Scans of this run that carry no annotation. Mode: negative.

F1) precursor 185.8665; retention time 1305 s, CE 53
52.0423 : 0.166
53.9110 : 0.173
56.0111 : 0.178
61.9884 : 1.000
91.9936 : 0.271
99.0483 : 0.206
126.9125 : 0.239
139.8739 : 0.556
139.9047 : 0.197
149.1878 : 0.227
157.8850 : 0.299

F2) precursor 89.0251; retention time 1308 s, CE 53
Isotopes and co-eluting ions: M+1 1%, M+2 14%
51.9320 : 0.026
59.1579 : 0.027
83.8152 : 0.032
86.9683 : 0.030
89.0251 : 1.000

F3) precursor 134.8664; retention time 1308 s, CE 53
51.1726 : 0.030
55.3490 : 0.036
61.8651 : 0.035
65.6937 : 0.037
70.8539 : 0.040
106.5289 : 0.044
134.8670 : 1.000

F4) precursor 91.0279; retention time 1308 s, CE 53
50.0523 : 0.727
51.1986 : 0.826
66.2906 : 0.936
68.7700 : 0.842
75.6546 : 1.000

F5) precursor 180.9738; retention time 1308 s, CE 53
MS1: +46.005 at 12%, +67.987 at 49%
61.9884 : 0.307
68.9961 : 0.558
83.0257 : 0.853
92.9210 : 1.000

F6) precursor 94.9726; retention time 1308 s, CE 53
59.4936 : 0.707
61.6118 : 0.738
63.3787 : 0.788
79.4486 : 0.812
80.3570 : 0.749
84.7635 : 0.792
91.9927 : 1.000

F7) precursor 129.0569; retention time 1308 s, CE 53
54.9000 : 0.066
58.9422 : 0.065
61.9882 : 0.096
79.0104 : 0.090
84.9437 : 1.000
88.9117 : 0.077

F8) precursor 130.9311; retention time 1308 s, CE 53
61.9882 : 0.690
86.9410 : 1.000
91.9913 : 0.464
99.0106 : 0.386

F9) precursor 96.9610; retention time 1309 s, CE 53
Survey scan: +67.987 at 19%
78.9255 : 0.061
78.9594 : 0.604
79.9578 : 0.447
96.9611 : 1.000

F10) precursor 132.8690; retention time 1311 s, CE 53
68.9958 : 0.441
91.9928 : 0.099
112.9867 : 0.102
127.0213 : 0.039
132.8693 : 1.000

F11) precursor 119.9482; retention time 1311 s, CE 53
51.5455 : 0.035
54.6091 : 0.033
61.9883 : 1.000
66.8388 : 0.045
81.0979 : 0.041
91.9930 : 0.057
93.1346 : 0.041

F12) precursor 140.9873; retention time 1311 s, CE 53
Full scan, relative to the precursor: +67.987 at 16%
50.7898 : 0.919
52.8593 : 0.771
58.0036 : 0.727
59.5393 : 0.707
73.7036 : 1.000
89.4956 : 0.889
92.1387 : 0.925
93.7995 : 0.882
104.7694 : 0.916
112.8700 : 0.883

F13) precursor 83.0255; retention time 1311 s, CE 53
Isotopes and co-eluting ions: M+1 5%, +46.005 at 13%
63.9233 : 0.070
68.0558 : 0.071
83.0257 : 1.000

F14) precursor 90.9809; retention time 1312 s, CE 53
82.3581 : 0.918
82.4335 : 1.000

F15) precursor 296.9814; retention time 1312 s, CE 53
56.0878 : 0.057
61.9882 : 0.103
68.9959 : 1.000
78.0072 : 0.064
91.9740 : 0.071
110.0471 : 0.076
112.9871 : 0.144

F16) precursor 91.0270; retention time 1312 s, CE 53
51.8633 : 0.970
71.4022 : 0.937
77.8888 : 1.000
79.0793 : 0.907

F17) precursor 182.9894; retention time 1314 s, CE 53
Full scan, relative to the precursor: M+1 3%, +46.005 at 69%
68.9958 : 1.000
112.9871 : 0.251

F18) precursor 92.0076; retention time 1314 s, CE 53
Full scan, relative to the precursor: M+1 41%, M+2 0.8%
56.8258 : 1.000
82.1352 : 0.819

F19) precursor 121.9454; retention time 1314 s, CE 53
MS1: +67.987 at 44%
61.9883 : 1.000
91.9925 : 0.252
94.0309 : 0.202

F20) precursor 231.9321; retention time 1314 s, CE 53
61.9884 : 1.000
81.0788 : 0.083
91.9894 : 0.172
99.9271 : 0.272
153.8389 : 0.101
173.0096 : 0.095
230.2879 : 0.081

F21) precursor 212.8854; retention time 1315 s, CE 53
51.9653 : 0.121
56.9899 : 0.120
61.9883 : 0.907
68.9959 : 0.283
91.9883 : 0.161
91.9933 : 0.163
120.9003 : 1.000
184.9033 : 0.190

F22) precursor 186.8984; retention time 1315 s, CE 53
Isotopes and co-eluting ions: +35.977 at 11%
61.9884 : 1.000
84.9811 : 0.059
88.9607 : 0.055
91.9908 : 0.069
122.8958 : 0.410
184.1995 : 0.077

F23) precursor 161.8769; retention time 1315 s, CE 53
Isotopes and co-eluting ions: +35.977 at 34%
61.9885 : 1.000
84.8647 : 0.144
130.9169 : 0.147
143.8668 : 0.347
161.8764 : 0.181

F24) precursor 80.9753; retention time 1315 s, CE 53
51.9044 : 0.734
54.8342 : 0.801
66.5411 : 0.826
72.2054 : 1.000
73.2235 : 0.933

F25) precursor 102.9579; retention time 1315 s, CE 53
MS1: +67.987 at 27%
57.0344 : 0.440
58.9307 : 0.307
59.0137 : 1.000

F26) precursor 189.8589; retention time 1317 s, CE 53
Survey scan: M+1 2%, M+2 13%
61.9883 : 1.000
91.9905 : 0.034
117.9843 : 0.021
143.8666 : 0.620
161.8771 : 0.435
189.8594 : 0.070

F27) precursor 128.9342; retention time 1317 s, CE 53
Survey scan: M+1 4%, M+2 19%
55.3783 : 0.053
58.3133 : 0.057
66.4044 : 0.056
82.6954 : 0.058
84.9437 : 1.000
85.2273 : 0.071
108.7167 : 0.065
123.5250 : 0.065

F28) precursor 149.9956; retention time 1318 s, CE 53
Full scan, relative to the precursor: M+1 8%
68.6840 : 0.950
68.6879 : 0.837
88.7551 : 1.000
100.0309 : 0.917
110.5506 : 0.979
119.6342 : 0.939

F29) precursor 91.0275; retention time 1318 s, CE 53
55.0025 : 0.934
70.6174 : 1.000

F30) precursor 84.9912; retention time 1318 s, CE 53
62.7939 : 0.152
79.2451 : 0.150
84.9911 : 1.000

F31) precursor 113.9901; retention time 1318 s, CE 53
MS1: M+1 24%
53.8215 : 0.160
63.3345 : 0.166
68.9957 : 0.926
69.3765 : 0.220
69.9993 : 1.000
72.7995 : 0.169
96.9104 : 0.186
104.2514 : 0.180

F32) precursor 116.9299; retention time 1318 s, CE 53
57.0006 : 0.115
59.0139 : 0.178
92.9930 : 0.139
99.9270 : 1.000
116.9305 : 0.467

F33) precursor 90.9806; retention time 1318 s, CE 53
71.9742 : 0.939
73.1337 : 0.910
75.7833 : 1.000

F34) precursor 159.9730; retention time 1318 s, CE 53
61.9883 : 1.000
82.8699 : 0.040
91.9902 : 0.056
141.8697 : 0.168
146.8294 : 0.040

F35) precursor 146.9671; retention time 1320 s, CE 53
61.9884 : 1.000

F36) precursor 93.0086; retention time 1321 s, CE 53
65.0148 : 1.000
72.9165 : 0.956

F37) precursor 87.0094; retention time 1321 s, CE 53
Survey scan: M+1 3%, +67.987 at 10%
53.2256 : 0.310
55.0090 : 0.296
55.2810 : 0.285
59.1476 : 0.259
63.5104 : 0.288
87.0095 : 1.000

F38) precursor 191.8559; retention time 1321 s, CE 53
61.9883 : 1.000
101.9953 : 0.075
145.8638 : 0.362
163.8742 : 0.304

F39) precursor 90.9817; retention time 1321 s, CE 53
54.0802 : 0.818
71.0006 : 0.869
74.7831 : 1.000

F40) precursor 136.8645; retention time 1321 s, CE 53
63.9350 : 0.107
91.9933 : 0.202
93.0262 : 0.111
93.0354 : 0.389
136.8643 : 1.000

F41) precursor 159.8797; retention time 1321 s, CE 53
61.9884 : 1.000
91.9917 : 0.055
139.9072 : 0.040
141.8696 : 0.147
159.8803 : 0.095

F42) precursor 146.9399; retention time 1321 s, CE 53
61.9883 : 1.000

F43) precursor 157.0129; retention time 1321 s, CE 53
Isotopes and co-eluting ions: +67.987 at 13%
89.0253 : 1.000
91.9900 : 0.627
126.9850 : 0.372
127.0649 : 0.294

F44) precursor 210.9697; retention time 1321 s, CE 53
68.9958 : 1.000
91.9916 : 0.156
117.9447 : 0.098
138.8340 : 0.093

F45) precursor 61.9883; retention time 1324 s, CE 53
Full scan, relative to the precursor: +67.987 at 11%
61.9883 : 1.000

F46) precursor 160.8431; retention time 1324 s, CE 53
60.0779 : 0.100
61.9883 : 0.134
72.9308 : 0.092
122.1472 : 0.103
160.8436 : 1.000

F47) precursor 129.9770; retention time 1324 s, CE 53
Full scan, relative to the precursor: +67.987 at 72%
61.9883 : 1.000
91.9921 : 0.034
126.8818 : 0.021

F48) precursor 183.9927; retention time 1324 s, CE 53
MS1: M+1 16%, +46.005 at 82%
57.0350 : 0.058
60.0109 : 0.054
68.9958 : 1.000
69.9991 : 0.477
112.9871 : 0.147
113.9904 : 0.102
137.9068 : 0.070
173.1059 : 0.072

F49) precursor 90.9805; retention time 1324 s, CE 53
51.2542 : 0.711
52.9380 : 0.590
69.4485 : 0.844
86.2958 : 0.861
86.7075 : 1.000

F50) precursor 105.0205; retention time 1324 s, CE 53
51.6615 : 0.092
59.0137 : 1.000
77.5844 : 0.116
81.4914 : 0.112
88.5500 : 0.112
91.9915 : 0.115

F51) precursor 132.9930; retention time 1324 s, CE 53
65.3567 : 0.117
66.2855 : 0.111
68.9960 : 1.000

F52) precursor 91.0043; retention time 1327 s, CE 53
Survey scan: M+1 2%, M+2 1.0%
50.7148 : 0.772
54.2714 : 0.724
54.7214 : 0.759
58.0350 : 0.744
62.8931 : 0.791
65.1370 : 0.777
71.1233 : 0.747
77.8330 : 0.876
86.7182 : 1.000

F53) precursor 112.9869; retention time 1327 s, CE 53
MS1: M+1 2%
68.9958 : 1.000
112.9871 : 0.042

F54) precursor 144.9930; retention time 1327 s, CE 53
53.9754 : 0.158
78.9666 : 0.328
80.9961 : 1.000
82.0077 : 0.176
91.9910 : 0.383
98.9734 : 0.406
144.9927 : 0.255

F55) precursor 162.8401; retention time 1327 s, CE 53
60.0165 : 0.130
61.9883 : 0.699
64.0402 : 0.138
91.9901 : 0.198
117.9740 : 0.144
118.9944 : 0.343
162.8401 : 1.000

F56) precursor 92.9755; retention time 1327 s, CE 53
50.2491 : 0.897
83.4966 : 1.000

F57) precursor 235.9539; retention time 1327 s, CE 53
54.6186 : 0.022
61.9884 : 1.000
91.9924 : 0.034
101.1032 : 0.023
112.2947 : 0.026
143.5975 : 0.024

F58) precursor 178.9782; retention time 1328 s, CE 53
59.0904 : 0.065
61.9883 : 0.056
84.9913 : 1.000
88.1253 : 0.078
91.9930 : 0.075
172.2217 : 0.066

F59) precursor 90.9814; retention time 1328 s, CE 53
50.4711 : 0.835
51.4715 : 0.797
54.8753 : 0.810
60.9051 : 0.862
80.5388 : 1.000
85.0352 : 0.840

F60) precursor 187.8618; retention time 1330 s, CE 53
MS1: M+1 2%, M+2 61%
61.9883 : 1.000
91.9916 : 0.023
141.8694 : 0.568
159.8800 : 0.384
187.8623 : 0.080

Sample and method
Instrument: Thermo Q Exactive Orbitrap
Sample: run type: blank
Dataset: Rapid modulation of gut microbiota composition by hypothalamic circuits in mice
